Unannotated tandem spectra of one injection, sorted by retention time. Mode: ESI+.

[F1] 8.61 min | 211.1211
86.079 19
98.048 13
100.059 5
112.012 4
124.093 3
126.075 5
127.071 4
140.053 4
153.137 4
154.053 7
156.136 6
168.053 5
182.001 6
182.170 4
183.124 7
196.102 3
211.123 100

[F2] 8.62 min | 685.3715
86.080 3
90.961 1
175.112 1
184.874 2
185.864 2
188.884 2
190.874 3
208.888 4
283.006 2
307.104 2
351.084 1
436.987 2
441.126 2
455.243 1
488.790 2
505.196 1
616.993 2
685.374 100

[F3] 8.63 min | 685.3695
182.080 1
193.070 2
267.086 1
300.764 1
310.278 1
341.903 1
346.983 1
347.075 1
355.939 1
356.174 2
416.073 1
430.068 1
458.669 1
611.081 1
618.323 1
638.048 1
683.435 2
685.371 100

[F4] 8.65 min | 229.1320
81.068 15
86.082 10
91.040 9
96.069 10
121.011 9
142.009 7
153.034 13
157.051 7
169.076 8
181.075 9
183.126 22
184.050 6
189.089 7
210.098 8
229.132 100

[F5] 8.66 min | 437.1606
119.020 4
133.013 4
136.060 22
162.979 4
184.094 3
185.071 4
185.870 3
203.082 100
204.083 8
207.089 11
352.773 3
421.223 3

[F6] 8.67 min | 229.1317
149.049 4
153.028 7
175.127 7
182.086 6
183.128 13
184.860 8
184.875 11
189.097 6
211.109 4
212.104 5
212.220 7
229.132 100

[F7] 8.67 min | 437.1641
116.062 16
136.060 33
137.061 9
148.042 9
175.057 11
188.983 8
203.082 100
204.063 11
204.084 16
207.090 52
208.093 11
213.006 8
233.050 8
235.085 15
264.799 12
299.152 9
324.200 9
367.132 9

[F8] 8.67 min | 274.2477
88.060 13
107.953 11
126.038 9
149.013 8
180.055 11
188.083 5
216.025 12
220.879 10
231.121 13
231.228 7
232.097 13
274.247 100

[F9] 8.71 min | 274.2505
87.082 6
88.060 9
107.954 8
129.082 10
255.093 9
274.249 100

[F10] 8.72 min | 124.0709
80.043 5
106.056 24
124.071 100

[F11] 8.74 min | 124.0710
83.045 11
84.024 5
106.058 8
124.072 100

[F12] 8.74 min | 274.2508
97.086 12
131.069 8
183.967 7
256.293 5
256.822 9
258.063 6
274.247 100

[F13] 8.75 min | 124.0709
84.037 7
105.028 4
106.059 3
124.071 100

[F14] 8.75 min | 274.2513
84.028 6
107.952 4
155.073 9
202.055 4
238.064 6
241.057 7
256.246 14
274.250 100

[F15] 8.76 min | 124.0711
83.046 7
106.057 18
107.043 4
124.071 100

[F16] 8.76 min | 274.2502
126.048 6
178.041 5
184.046 5
238.229 7
256.237 12
274.252 100

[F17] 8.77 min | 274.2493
88.061 9
130.034 16
178.110 8
180.900 9
274.246 100

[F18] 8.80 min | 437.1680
91.041 6
136.060 21
184.137 5
190.883 7
203.083 100
207.095 34
208.090 8
208.907 9
232.094 4
235.089 14
247.965 5
253.847 4
267.120 4
270.071 7
295.275 5
326.970 5
339.103 5
433.268 5

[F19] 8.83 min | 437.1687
89.048 13
119.032 8
136.060 49
159.095 5
203.084 100
207.095 26
221.134 8
235.077 7
287.094 9
332.130 4
435.116 5

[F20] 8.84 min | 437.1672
91.038 9
136.062 13
136.105 9
137.067 9
145.998 10
203.081 100
203.165 13
204.097 23
207.093 21
211.127 9
230.151 6
231.090 6
235.082 12
267.086 14
435.197 7

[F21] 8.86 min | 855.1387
223.039 5
225.026 12
284.990 6
299.037 16
300.038 12
355.044 13
356.038 14
357.038 8
359.009 8
371.072 27
372.073 15
373.068 15
429.054 6
430.047 6
445.084 9
446.082 6
447.085 11
855.137 100

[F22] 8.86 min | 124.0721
83.024 5
100.934 3
106.060 11
124.072 100

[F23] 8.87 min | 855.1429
167.040 5
225.025 12
284.988 10
297.060 8
298.064 7
299.039 15
355.047 10
356.042 12
357.043 7
359.005 5
371.071 27
372.073 11
373.069 17
429.055 8
431.051 7
445.086 13
447.081 10
855.137 100

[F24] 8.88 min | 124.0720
82.050 4
106.061 9
124.073 100

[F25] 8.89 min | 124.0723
78.019 4
83.047 11
104.043 5
105.055 8
106.059 20
112.022 4
124.073 100

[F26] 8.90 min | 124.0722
82.051 4
106.058 13
124.072 100

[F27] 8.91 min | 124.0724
80.038 5
83.045 4
85.059 7
106.059 19
107.047 5
124.072 100

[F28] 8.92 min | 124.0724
83.049 10
84.030 5
100.940 3
105.056 7
106.058 14
107.062 4
124.072 100

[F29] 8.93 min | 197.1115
98.047 100
121.086 88
123.054 96
137.093 72
154.062 52

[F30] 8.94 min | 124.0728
83.048 9
84.047 3
105.055 6
106.060 10
124.072 100

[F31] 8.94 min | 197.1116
98.046 6
103.042 7
147.095 5
154.056 8
169.116 11
170.119 21
179.127 7
197.111 100

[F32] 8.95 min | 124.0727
83.046 7
105.055 9
106.057 5
124.073 100

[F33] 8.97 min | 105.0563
79.043 14
103.041 2
105.056 100

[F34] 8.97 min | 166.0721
93.060 5
94.057 6
107.077 5
120.067 100
121.073 11
123.032 9
124.073 24
125.034 7
131.033 7
139.117 12

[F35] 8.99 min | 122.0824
79.041 8
105.056 100

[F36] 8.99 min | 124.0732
104.042 3
106.062 11
124.072 100

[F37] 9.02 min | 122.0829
79.040 7
83.051 3
105.057 100
107.057 3
122.084 25

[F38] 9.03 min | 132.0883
85.982 7
86.084 100
96.999 7
97.997 9
105.958 3
114.080 6
120.011 6
121.954 5
132.088 71

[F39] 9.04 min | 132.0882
86.083 100
87.084 5
96.995 7
117.949 4
121.955 6
132.090 51

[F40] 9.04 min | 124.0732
83.047 2
106.061 15
107.062 3
124.073 100

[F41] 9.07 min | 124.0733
83.048 6
106.061 17
108.045 2
124.074 100

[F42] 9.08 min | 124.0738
83.047 3
106.060 12
124.073 100

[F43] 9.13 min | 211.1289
86.086 13
98.054 6
109.091 7
114.080 5
117.059 6
121.088 5
128.096 6
149.050 8
152.109 9
153.164 4
154.060 9
183.123 7
195.065 5
211.128 100

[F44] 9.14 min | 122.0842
79.032 3
80.927 4
81.039 3
103.042 5
105.057 100
106.060 13
122.083 34

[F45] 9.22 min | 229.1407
84.068 15
86.085 13
90.962 8
116.059 9
119.075 7
123.054 13
125.118 7
132.065 8
135.064 15
149.060 7
153.092 13
183.128 20
184.875 8
197.155 7
211.117 11
229.142 100

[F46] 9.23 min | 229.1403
83.072 5
86.082 20
97.079 10
98.996 10
109.089 7
148.073 7
171.098 9
171.128 8
175.136 12
183.101 12
189.099 12
211.106 13
229.140 100

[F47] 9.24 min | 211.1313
82.053 7
82.935 5
86.049 11
86.084 5
123.071 13
127.077 6
127.110 6
138.116 4
151.140 7
183.131 6
211.134 100

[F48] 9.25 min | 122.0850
105.058 100
122.085 25

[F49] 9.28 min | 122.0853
105.058 100
106.064 4
122.085 38

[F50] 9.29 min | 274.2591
84.069 5
106.071 18
107.956 4
120.945 5
167.017 10
176.049 5
181.092 6
212.222 7
215.094 5
216.910 9
240.116 8
256.068 7
258.063 7
274.257 100

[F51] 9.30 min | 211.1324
86.086 5
95.058 6
97.094 7
98.093 5
109.091 4
110.061 7
114.082 5
137.077 4
138.119 7
140.050 5
155.144 11
170.180 5
193.086 3
211.133 100

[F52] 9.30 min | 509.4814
226.210 8
253.258 10
254.233 100
255.245 16
271.262 63
272.262 15
281.286 22
282.265 88
282.312 9
283.277 11
284.280 9
285.121 7
299.292 66
300.300 22
301.291 6
507.207 6
507.536 6
509.483 49

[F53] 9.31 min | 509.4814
180.906 7
211.948 5
226.203 5
243.231 6
253.251 25
253.280 6
254.235 78
255.244 18
271.258 79
272.264 18
281.281 28
282.267 100
283.269 16
299.295 51
300.293 11
344.377 7
507.216 6
509.486 74

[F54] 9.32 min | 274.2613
88.065 7
107.956 18
190.018 8
218.064 8
230.132 13
230.233 7
231.053 11
256.259 8
258.099 10
274.264 100

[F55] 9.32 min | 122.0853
105.059 100
122.087 42

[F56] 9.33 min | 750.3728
191.130 3
219.081 8
331.130 4
693.313 9
694.320 5
695.318 5
709.349 100
710.351 43
711.350 52
712.350 17
713.353 4

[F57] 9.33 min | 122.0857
79.045 3
103.040 4
105.060 100
106.062 7
108.929 3
122.084 21

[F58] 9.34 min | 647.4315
121.092 1
132.079 1
141.004 1
147.104 10
148.108 2
148.926 2
161.121 3
189.156 3
235.042 4
291.101 18
292.106 2
347.161 12
385.212 4
441.273 6
442.272 2
479.252 2
591.362 2
647.431 100

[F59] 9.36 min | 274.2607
89.065 11
106.076 12
230.091 8
256.250 8
274.263 100

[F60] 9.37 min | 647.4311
91.038 2
147.074 2
147.107 23
148.114 4
159.007 2
189.157 5
235.040 4
235.075 3
236.040 3
291.102 14
292.102 3
347.163 27
348.167 8
385.222 5
408.008 2
441.269 5
591.376 2
647.431 100

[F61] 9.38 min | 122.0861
79.040 3
105.060 100
105.085 4
106.042 3
106.063 4
122.088 12

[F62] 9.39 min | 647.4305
119.087 3
132.081 3
147.108 25
159.011 4
235.043 13
237.052 4
291.103 5
347.163 23
348.179 5
385.217 8
403.217 3
423.191 4
441.290 3
543.305 3
587.521 3
591.373 5
645.476 5
647.435 100

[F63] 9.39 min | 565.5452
110.054 4
190.894 4
229.138 4
236.163 4
281.287 12
282.266 96
283.274 13
283.353 3
284.274 4
299.291 18
300.291 4
309.314 13
310.295 100
311.301 33
327.327 14
549.436 3
565.544 55

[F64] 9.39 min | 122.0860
79.044 7
105.060 100
106.063 7
122.085 26

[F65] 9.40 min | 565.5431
281.283 15
282.269 70
283.267 12
284.272 7
299.291 38
299.324 5
300.292 11
309.315 20
310.297 100
311.301 22
327.322 24
328.323 12
547.542 3
565.544 47

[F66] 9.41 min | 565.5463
281.284 15
282.266 97
283.271 20
284.271 5
299.292 65
300.295 8
309.313 38
310.212 3
310.298 100
311.305 23
327.322 39
328.333 9
547.539 6
565.544 86

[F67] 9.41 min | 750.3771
219.081 12
273.065 5
317.025 7
319.041 5
331.136 5
471.131 8
598.203 4
619.935 5
653.294 6
693.317 5
694.315 9
695.319 7
696.323 6
709.351 100
710.359 65
711.273 4
711.346 51
712.349 18

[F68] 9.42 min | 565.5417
281.284 22
282.268 78
283.272 17
284.271 3
299.292 51
300.298 8
309.312 30
310.298 74
311.302 12
327.325 45
328.326 7
565.544 100

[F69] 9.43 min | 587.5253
85.090 2
108.977 2
110.063 3
197.054 2
312.312 2
316.938 3
321.061 2
344.191 1
392.009 2
448.951 1
504.432 3
564.675 2
581.213 2
581.827 1
584.424 2
584.471 1
585.423 2
587.526 100

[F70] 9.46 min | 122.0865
105.059 100
106.062 3
122.085 16

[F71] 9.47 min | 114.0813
79.045 6
89.990 23
90.992 10
98.997 22
99.994 16
101.999 7
111.006 9
114.081 100

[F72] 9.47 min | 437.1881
136.063 28
203.093 100
230.975 9
235.098 17
272.938 6
314.955 5
386.370 6
393.975 8
396.998 8
409.279 4
434.364 8
435.200 6
435.256 9
435.304 6

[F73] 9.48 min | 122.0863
103.046 4
105.060 100
122.085 20

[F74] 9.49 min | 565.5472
281.286 28
282.268 91
283.272 18
299.295 55
300.297 10
309.315 30
310.299 94
311.302 19
327.324 47
328.328 8
565.547 100

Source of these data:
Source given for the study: Homo sapiens
Mass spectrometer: maXis
Preparation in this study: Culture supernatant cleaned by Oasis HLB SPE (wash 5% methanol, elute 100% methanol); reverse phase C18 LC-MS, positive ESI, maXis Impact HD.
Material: culture supernatant
Method: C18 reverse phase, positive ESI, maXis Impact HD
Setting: aerobic
Extract: SPE, 100% methanol elution
Strain: Staphylococcus epidermidis NIHLM001
Medium: tryptic soy broth
Title: HMP cultures full set
Repository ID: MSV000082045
